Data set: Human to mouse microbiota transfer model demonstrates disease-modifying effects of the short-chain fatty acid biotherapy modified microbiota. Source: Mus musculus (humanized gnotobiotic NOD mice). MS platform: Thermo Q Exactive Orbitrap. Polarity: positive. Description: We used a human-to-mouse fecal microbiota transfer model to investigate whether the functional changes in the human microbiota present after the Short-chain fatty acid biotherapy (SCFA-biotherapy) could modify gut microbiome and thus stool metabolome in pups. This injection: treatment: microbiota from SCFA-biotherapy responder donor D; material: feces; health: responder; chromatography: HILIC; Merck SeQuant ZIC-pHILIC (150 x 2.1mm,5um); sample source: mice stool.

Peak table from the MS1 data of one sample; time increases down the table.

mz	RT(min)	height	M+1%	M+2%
288.1558	15.06	8.8e5	-	-
240.1348	15.08	3.5e6	18	-
533.2946	15.08	1.1e6	-	-
311.1123	15.08	1.0e6	-	-
288.1201	15.09	2.1e6	-	-
383.1167	15.09	1.4e6	-	-
242.0663	15.09	1.2e6	-	-
228.0519	15.09	9.6e5	-	-
264.1085	15.11	1.7e6	-	-
147.0858	15.11	1.1e6	-	-
154.1006	15.11	9.4e5	-	-
406.1322	15.13	4.7e6	21	-
97.9914	15.13	2.0e6	-	-
425.2402	15.13	1.6e6	-	-
416.2147	15.13	1.2e6	-	-
385.1541	15.13	1.1e6	-	-
262.1404	15.14	2.6e6	-	-
285.1438	15.14	1.5e6	-	-
120.0658	15.16	4.7e6	-	-
398.2044	15.16	1.6e6	-	-
254.1506	15.16	1.2e6	-	-
293.1349	15.16	1.1e6	-	-
342.1260	15.17	2.0e6	-	-
241.0824	15.19	1.7e6	-	-
259.0930	15.19	1.3e6	-	-
354.2027	15.20	2.2e6	29	-
139.0556	15.20	1.9e6	-	-
323.1323	15.20	1.3e6	-	-
358.1016	15.20	9.0e5	-	-
345.1789	15.22	1.0e6	-	-
371.2294	15.23	4.5e6	27	-
335.0643	15.23	2.7e6	18	-
311.1605	15.23	1.3e6	-	-
117.0660	15.23	1.0e6	-	-
88.0394	15.23	9.3e5	-	-
418.2024	15.25	2.5e6	-	-
219.0980	15.25	1.6e6	-	-
334.1606	15.26	2.6e6	-	-
313.1394	15.26	1.7e6	-	-
245.1136	15.28	2.3e6	-	-
116.0344	15.28	1.3e6	-	-
302.1543	15.29	4.6e6	-	-
174.0878	15.29	3.4e6	-	-
118.0696	15.29	2.3e6	-	-
291.1552	15.29	2.0e6	-	-
244.2024	15.29	1.3e6	-	-
90.0551	15.31	2.3e6	-	-
132.0771	15.31	1.6e6	-	-
336.0484	15.31	1.5e6	-	-
118.0795	15.32	2.7e6	-	-
386.2043	15.32	1.9e6	-	-
363.1761	15.32	1.0e6	-	-
331.1482	15.32	8.8e5	-	-
118.0513	15.32	8.7e5	-	-
118.0776	15.34	3.6e6	-	-
118.0981	15.34	2.2e6	-	-
130.1593	15.34	2.2e6	-	-
232.0457	15.34	1.5e6	-	-
332.1285	15.34	1.4e6	-	-
266.0877	15.35	4.8e6	-	-
501.2299	15.35	3.4e6	27	-
119.0836	15.35	1.8e6	-	-
275.1360	15.35	1.8e6	-	-
339.1068	15.35	1.7e6	-	-
326.1713	15.35	1.3e6	-	-
315.1785	15.35	9.3e5	-	-
266.1239	15.37	2.9e6	-	-
128.0181	15.37	1.6e6	-	-
296.1606	15.38	1.8e6	17	-
289.1515	15.38	1.2e6	-	-
139.0685	15.40	1.6e6	-	-
247.1656	15.40	1.3e6	-	-
202.0828	15.40	9.1e5	-	-
203.1144	15.41	4.3e6	-	-
248.0592	15.41	1.9e6	-	-
122.0813	15.41	1.4e6	-	-
118.1006	15.43	2.6e6	-	-
205.0825	15.45	1.2e6	-	-
327.1548	15.45	1.2e6	-	-
143.0488	15.45	1.1e6	-	-
345.1651	15.46	3.8e6	26	-
163.0605	15.46	2.6e6	-	-
447.2094	15.46	1.3e6	-	-
145.0498	15.46	1.3e6	-	-
244.1296	15.46	1.1e6	-	-
212.1217	15.48	3.2e6	20	-
318.1303	15.48	2.0e6	-	-
148.0042	15.48	2.0e6	-	-
415.1465	15.49	2.5e6	-	-
522.2039	15.49	1.5e6	-	-
110.0602	15.49	1.3e6	-	-
221.0250	15.49	9.6e5	-	-
403.1350	15.51	3.2e6	20	-
310.1765	15.51	1.8e6	-	-
422.1065	15.52	4.7e6	17	11
238.0457	15.52	2.5e6	-	-
129.0549	15.52	2.4e6	-	-
162.0875	15.52	1.4e6	-	-
263.1242	15.52	1.4e6	-	-
220.0296	15.52	1.0e6	-	-
295.1656	15.52	1.0e6	-	-
224.0670	15.54	1.4e6	-	-
111.0442	15.54	1.2e6	-	-
175.1083	15.54	1.0e6	-	-
254.0195	15.55	1.8e6	-	-
283.1409	15.55	1.6e6	-	-
227.1141	15.55	1.2e6	-	-
368.1934	15.55	1.1e6	-	-
277.1400	15.57	2.1e6	-	-
452.2145	15.57	1.7e6	-	-
245.1501	15.57	1.1e6	-	-
338.1649	15.57	9.7e5	-	-
318.1665	15.57	8.9e5	-	-
205.1189	15.58	3.0e6	-	-
272.1594	15.58	1.6e6	-	-
274.0924	15.58	1.3e6	-	-
406.2190	15.58	1.3e6	-	-
304.1509	15.58	1.3e6	-	-
305.1337	15.58	1.0e6	-	-
273.1202	15.58	9.6e5	-	-
252.1084	15.60	1.2e6	-	-
418.2309	15.60	9.9e5	-	-
337.1609	15.61	4.6e6	-	-
330.2028	15.61	3.6e6	19	-
184.0280	15.61	2.1e6	-	-
285.1446	15.61	2.0e6	-	-
375.1184	15.61	1.8e6	-	-
299.1605	15.61	1.3e6	-	-
186.0748	15.63	1.1e6	-	-
198.0603	15.63	9.7e5	-	-
319.1485	15.64	1.8e6	-	-
358.1222	15.64	1.2e6	-	-
218.1219	15.64	9.1e5	-	-
436.1850	15.66	2.2e6	-	-
150.0765	15.66	1.9e6	-	-
241.1190	15.66	1.7e6	-	-
246.1090	15.67	3.0e6	10	-
374.0966	15.67	2.4e6	-	-
297.0965	15.67	2.1e6	-	-
342.1660	15.69	1.4e6	-	-
316.1872	15.71	1.0e6	-	-
273.1398	15.71	9.7e5	-	-
323.1454	15.72	2.0e6	-	-
195.0295	15.72	1.7e6	-	-
264.6193	15.72	1.5e6	34	-
244.1661	15.72	1.3e6	-	-
231.0980	15.72	1.1e6	-	-
398.1330	15.74	2.3e6	-	-
269.1864	15.74	1.8e6	-	-
360.1768	15.75	2.2e6	-	-
389.1180	15.75	1.6e6	-	-
290.0875	15.77	1.8e6	-	-
365.1063	15.77	1.4e6	-	-
445.1933	15.78	1.9e6	-	-
117.0549	15.78	1.7e6	-	-
305.1469	15.83	2.8e6	19	-
344.1575	15.83	1.2e6	-	-
367.1141	15.86	2.3e6	28	-
113.0711	15.86	1.4e6	-	-
242.1252	15.86	1.3e6	-	-
233.1250	15.86	1.1e6	-	-
399.1452	15.87	3.6e6	22	-
198.0855	15.87	3.0e6	-	-
216.0570	15.87	1.3e6	-	-
372.1858	15.87	1.3e6	-	-
479.2511	15.87	9.0e5	-	-
296.1610	15.89	1.7e6	-	-
225.1239	15.89	1.3e6	-	-
330.1398	15.89	1.1e6	-	-
317.1461	15.90	4.2e6	-	-
127.0687	15.90	3.3e6	-	-
321.0660	15.90	9.5e5	-	-
312.1567	15.90	8.8e5	-	-
114.1028	15.90	8.8e5	-	-
324.1922	15.92	1.9e6	-	-
193.1636	15.92	1.3e6	-	-
298.1040	15.94	2.1e6	-	-
330.1188	15.94	2.0e6	-	-
209.1402	15.94	1.5e6	-	-
339.1545	15.94	1.5e6	-	-
215.0632	15.94	1.1e6	-	-
370.1735	15.95	2.2e6	-	-
429.2465	15.95	1.0e6	-	-
261.1565	15.97	1.4e6	-	-
390.1996	15.98	8.8e5	-	-
110.0572	16.00	1.1e6	-	-
267.1344	16.01	1.3e6	-	-
360.1502	16.03	4.4e6	-	-
246.1565	16.03	2.2e6	-	-
192.1390	16.04	1.3e6	-	-
289.1145	16.04	8.7e5	-	-
218.1504	16.06	2.3e6	-	-
231.1905	16.09	1.1e6	-	-
492.1937	16.09	9.8e5	27	-
310.1767	16.11	3.1e6	-	-
319.1622	16.11	3.0e6	16	-
307.0963	16.11	2.4e6	-	-
283.1410	16.11	1.0e6	-	-
326.0496	16.12	3.8e6	-	-
375.1761	16.12	3.4e6	28	-
